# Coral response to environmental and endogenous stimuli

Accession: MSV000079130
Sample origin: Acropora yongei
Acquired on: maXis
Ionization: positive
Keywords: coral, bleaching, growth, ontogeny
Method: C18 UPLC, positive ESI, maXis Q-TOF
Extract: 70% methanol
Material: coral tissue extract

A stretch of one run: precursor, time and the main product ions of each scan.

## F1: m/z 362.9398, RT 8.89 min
{"x": [361.3037, 361.2331, 361.1884, 361.0125, 360.7781, 343.2779, 319.1985, 307.2201, 307.1922, 301.8889, 300.8938, 297.0672, 289.1454, 227.9520, 226.9514, 218.1646, 176.9734, 159.9836, 159.9610, 158.9638, 149.0677, 122.9804, 90.9735],
 "intensity": [31, 35, 15, 15, 17, 24, 35, 17, 28, 34, 18, 16, 14, 24, 43, 35, 25, 22, 17, 100, 23, 39, 26]}

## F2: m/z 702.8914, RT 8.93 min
{"x": [659.4663, 637.8339, 636.5227, 576.8252, 554.4053, 511.4115, 446.8906, 443.3551, 432.9241, 430.9140, 430.8520, 423.8333, 411.1787, 385.2328, 378.9230, 366.3912, 362.9304, 347.3020, 323.0470, 294.9422, 270.9766, 265.1344, 242.9260, 227.9674, 226.9511, 184.0754, 165.0836, 158.9673],
 "intensity": [16, 10, 8, 10, 13, 8, 8, 9, 11, 14, 9, 10, 15, 11, 11, 8, 45, 12, 12, 11, 15, 12, 12, 8, 100, 14, 10, 11]}

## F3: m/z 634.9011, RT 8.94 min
{"x": [633.3761, 633.1357, 617.7960, 598.8884, 598.3965, 491.2249, 473.1290, 433.3202, 386.1852, 383.8967, 362.9323, 353.1668, 297.1626, 278.9053, 277.1730, 275.1259, 267.2700, 239.1279, 233.9185, 228.9630, 227.9536, 226.9513, 193.0876, 176.9783, 158.9635, 148.9314, 140.9534, 90.9790],
 "intensity": [11, 9, 9, 11, 11, 11, 10, 11, 9, 9, 9, 8, 9, 11, 10, 12, 10, 9, 11, 15, 11, 100, 11, 11, 27, 10, 12, 12]}

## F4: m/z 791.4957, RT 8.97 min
{"x": [788.5618, 780.8572, 676.8813, 674.8428, 662.8401, 619.4927, 591.8508, 591.2119, 560.8312, 540.9008, 519.1610, 518.2697, 517.2836, 515.8243, 515.2577, 482.3368, 476.8800, 453.0941, 448.9478, 381.9138, 364.8822, 355.2187, 336.9198, 328.0004, 294.9465, 226.9488, 223.0826, 185.0072],
 "intensity": [22, 29, 24, 30, 30, 26, 27, 37, 24, 34, 28, 43, 25, 24, 81, 25, 30, 25, 24, 28, 25, 28, 25, 24, 34, 100, 27, 28]}

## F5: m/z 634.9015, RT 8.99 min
{"x": [633.1363, 632.4754, 631.4348, 601.4437, 579.4795, 545.4338, 473.9220, 438.9356, 435.3322, 383.3358, 377.2387, 369.2873, 363.8461, 362.9339, 349.2324, 335.2545, 333.2376, 329.2440, 309.1238, 299.2627, 298.0280, 294.8721, 269.1346, 255.2180, 227.0572, 226.9531, 217.1983, 158.9650],
 "intensity": [9, 6, 12, 8, 8, 10, 10, 6, 11, 15, 11, 12, 15, 20, 14, 18, 15, 12, 19, 12, 11, 11, 15, 12, 7, 100, 12, 24]}

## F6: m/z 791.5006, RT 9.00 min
{"x": [789.4835, 735.4609, 733.5192, 706.8005, 692.8384, 573.7999, 569.1896, 542.7857, 518.2856, 517.2532, 516.2895, 515.2669, 514.1212, 492.7906, 460.8450, 429.2067, 370.0550, 336.9341, 294.9383, 270.9749, 246.0800, 243.9368, 211.0326, 187.0755, 185.0557, 184.0719, 182.8693, 146.1004],
 "intensity": [41, 56, 62, 67, 47, 57, 68, 44, 100, 41, 49, 49, 43, 66, 50, 61, 47, 45, 89, 59, 53, 42, 50, 72, 64, 65, 39, 59]}

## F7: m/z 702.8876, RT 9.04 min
{"x": [678.7695, 553.3923, 511.1853, 500.2473, 430.9048, 412.2075, 397.2181, 381.3163, 378.2987, 362.9232, 330.2798, 330.2440, 309.2079, 294.9316, 292.9172, 273.2182, 264.9232, 259.1630, 250.9533, 244.9459, 228.9536, 227.9519, 227.0873, 226.9518, 208.9110, 200.9483, 158.9595, 129.9830],
 "intensity": [11, 15, 8, 10, 13, 21, 11, 13, 13, 37, 15, 14, 17, 13, 14, 13, 10, 21, 12, 23, 10, 25, 15, 100, 11, 13, 9, 18]}

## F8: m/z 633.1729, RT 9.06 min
{"x": [631.4266, 631.3865, 582.7915, 549.8459, 521.2656, 414.8593, 389.0194, 381.2899, 381.0957, 368.2908, 339.2396, 335.2725, 330.1721, 329.2433, 310.3155, 301.2050, 294.9405, 292.8702, 277.1707, 274.1144, 249.1852, 243.1184, 237.1417, 227.9560, 226.9531, 221.1115, 200.9545, 158.9636],
 "intensity": [14, 16, 14, 15, 13, 15, 17, 14, 16, 14, 14, 25, 14, 15, 15, 13, 30, 16, 13, 15, 18, 21, 13, 22, 100, 15, 17, 20]}

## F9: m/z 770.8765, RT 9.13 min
{"x": [767.5460, 744.8619, 703.4937, 689.7682, 682.8236, 649.7888, 622.8117, 498.9029, 491.8953, 433.8586, 431.9125, 430.9131, 428.8284, 395.1139, 369.9103, 362.9278, 336.9238, 333.2407, 294.9355, 287.1953, 242.9188, 227.1498, 226.9523, 216.9194, 211.1314, 158.9657, 133.0869, 90.9732],
 "intensity": [15, 14, 15, 17, 14, 17, 14, 24, 12, 12, 17, 51, 13, 13, 15, 54, 15, 15, 32, 14, 13, 15, 100, 18, 17, 44, 21, 24]}

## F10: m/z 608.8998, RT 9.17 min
{"x": [605.5104, 574.8646, 572.7623, 571.5817, 515.8249, 506.8737, 480.8219, 476.8762, 471.1913, 455.7504, 426.2482, 422.2269, 393.2134, 336.9285, 333.2043, 328.2459, 327.2263, 313.1639, 311.1596, 310.3036, 289.2055, 281.1765, 270.9754, 226.9510, 201.9522, 200.9521, 174.9506, 158.9628],
 "intensity": [13, 12, 12, 14, 12, 12, 13, 14, 15, 14, 14, 13, 15, 22, 16, 14, 11, 15, 13, 13, 12, 16, 12, 12, 16, 100, 14, 16]}

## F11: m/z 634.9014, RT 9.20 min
{"x": [523.4014, 519.3478, 498.8988, 497.3086, 496.8782, 430.9046, 361.2689, 359.2648, 351.2657, 347.2154, 340.2675, 331.2210, 327.1365, 285.2224, 283.2047, 279.1180, 266.1227, 228.9562, 227.9605, 226.9507, 223.0979, 187.1331, 171.1129, 158.9622, 147.1105, 121.1091, 119.0829, 107.0460],
 "intensity": [15, 14, 14, 17, 15, 14, 14, 15, 15, 17, 15, 18, 14, 15, 27, 15, 15, 14, 18, 100, 15, 14, 21, 21, 16, 17, 16, 15]}

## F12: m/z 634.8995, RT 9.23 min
{"x": [614.7733, 533.3751, 429.8892, 409.3316, 393.2990, 375.2085, 372.9221, 362.9184, 361.3376, 359.2599, 353.2010, 343.2261, 295.1082, 294.9396, 265.1468, 265.1144, 264.1335, 263.1301, 227.9517, 226.9498, 222.0946, 215.1589, 190.0222, 175.1485, 171.1210, 168.0164, 161.1335, 158.9606],
 "intensity": [11, 11, 11, 11, 10, 13, 10, 17, 10, 9, 11, 8, 14, 9, 11, 12, 8, 9, 10, 100, 11, 14, 9, 11, 11, 8, 11, 22]}
